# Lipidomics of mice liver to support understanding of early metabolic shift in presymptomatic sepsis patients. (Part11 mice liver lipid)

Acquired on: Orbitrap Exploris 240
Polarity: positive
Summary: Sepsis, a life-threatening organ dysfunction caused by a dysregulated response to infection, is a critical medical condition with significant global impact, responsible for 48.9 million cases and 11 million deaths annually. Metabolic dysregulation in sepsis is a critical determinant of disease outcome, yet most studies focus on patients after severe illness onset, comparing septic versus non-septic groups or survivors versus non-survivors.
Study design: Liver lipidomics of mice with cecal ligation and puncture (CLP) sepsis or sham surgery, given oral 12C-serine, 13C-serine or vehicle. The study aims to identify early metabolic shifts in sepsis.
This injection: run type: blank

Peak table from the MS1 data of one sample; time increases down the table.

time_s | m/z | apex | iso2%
37 | 405.246 | 2.3e5 | -
37 | 240.181 | 1.8e5 | -
37 | 743.432 | 6.6e4 | -
37 | 631.393 | 6.5e4 | -
37 | 528.372 | 6.5e4 | -
37 | 864.526 | 5.7e4 | -
37 | 375.767 | 2.7e5 | -
37 | 223.154 | 1.3e5 | -
37 | 458.332 | 1.1e5 | -
37 | 521.328 | 9.9e4 | -
37 | 441.306 | 7.0e4 | -
37 | 499.816 | 5.5e4 | -
37 | 644.495 | 5.4e4 | -
38 | 251.185 | 3.1e5 | -
38 | 239.089 | 3.1e5 | -
38 | 796.531 | 2.3e5 | -
38 | 273.167 | 1.2e5 | -
38 | 542.821 | 8.2e4 | -
38 | 535.335 | 7.3e4 | -
38 | 557.348 | 6.9e4 | -
38 | 587.868 | 6.5e4 | -
38 | 876.532 | 6.2e4 | -
38 | 832.505 | 5.7e4 | -
38 | 527.434 | 5.6e4 | -
39 | 365.291 | 1.8e5 | -
39 | 292.202 | 1.4e5 | -
39 | 331.209 | 9.7e4 | -
39 | 264.232 | 7.3e4 | -
39 | 382.280 | 5.7e4 | -
39 | 389.253 | 3.1e5 | -
39 | 226.180 | 1.8e5 | -
39 | 1165.746 | 1.2e5 | -
40 | 344.207 | 2.6e5 | -
40 | 358.222 | 1.5e5 | -
40 | 697.428 | 8.9e4 | -
40 | 207.159 | 6.8e4 | -
40 | 337.222 | 5.6e4 | -
40 | 354.249 | 5.4e4 | -
41 | 425.311 | 1.8e5 | -
41 | 304.263 | 9.8e4 | -
